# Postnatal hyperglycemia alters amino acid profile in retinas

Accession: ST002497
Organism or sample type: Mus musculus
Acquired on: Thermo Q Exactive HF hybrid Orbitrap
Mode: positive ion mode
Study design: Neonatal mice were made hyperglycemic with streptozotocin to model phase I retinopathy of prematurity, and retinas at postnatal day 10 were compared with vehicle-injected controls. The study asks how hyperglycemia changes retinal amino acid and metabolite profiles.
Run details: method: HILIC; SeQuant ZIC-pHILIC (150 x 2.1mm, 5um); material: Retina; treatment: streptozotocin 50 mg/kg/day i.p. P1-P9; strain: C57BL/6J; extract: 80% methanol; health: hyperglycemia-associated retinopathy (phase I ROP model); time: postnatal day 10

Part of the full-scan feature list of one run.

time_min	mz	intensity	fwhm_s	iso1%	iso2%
4.88	203.1388	4.8e4	32	-	-
4.88	150.0468	4.8e4	21	-	-
4.90	84.0450	4.9e4	27	-	-
4.97	246.1004	6.1e4	15	-	-
4.97	102.0918	5.8e4	33	-	-
4.97	263.1386	5.8e4	34	-	-
4.97	283.0743	4.7e4	28	-	-
5.02	256.0585	5.1e4	112	-	-
5.02	144.9276	4.4e4	39	-	-
5.04	265.9598	6.0e4	45	-	-
5.04	202.2314	4.4e4	8	-	-
5.04	274.1644	4.0e4	36	-	-
5.04	129.0659	3.9e4	125	-	-
5.06	151.0614	3.1e5	18	5	-
5.06	234.1333	2.2e5	34	10	-
5.06	87.0559	6.5e4	15	-	-
5.08	139.0502	2.6e5	22	5	-
5.08	230.0601	8.9e4	24	-	-
5.11	121.0399	1.2e5	22	-	-
5.18	134.0812	2.6e5	20	4	-
5.18	142.0863	6.3e4	46	-	-
5.18	106.0867	6.1e4	21	-	-
5.18	179.9700	4.4e4	18	-	-
5.20	192.0687	4.4e5	27	6	-
5.20	150.0341	8.5e4	25	-	-
5.22	273.0453	2.1e5	20	9	-
5.22	218.0843	1.5e5	27	-	-
5.22	204.1228	9.9e4	32	-	-
5.22	99.0446	7.8e4	20	-	-
5.22	196.0758	3.8e4	27	-	-
5.25	244.1540	7.9e4	34	16	-
5.25	236.0947	5.0e4	58	-	-
5.27	154.0610	1.0e5	24	-	-
5.30	124.0871	2.3e5	132	-	-
5.30	251.0634	1.4e5	21	-	-
5.30	229.0818	1.3e5	20	-	-
5.30	117.0549	1.0e5	20	-	-
5.30	81.0342	9.4e4	17	-	-
5.30	462.1515	9.4e4	21	16	-
5.30	139.0866	5.8e4	24	-	-
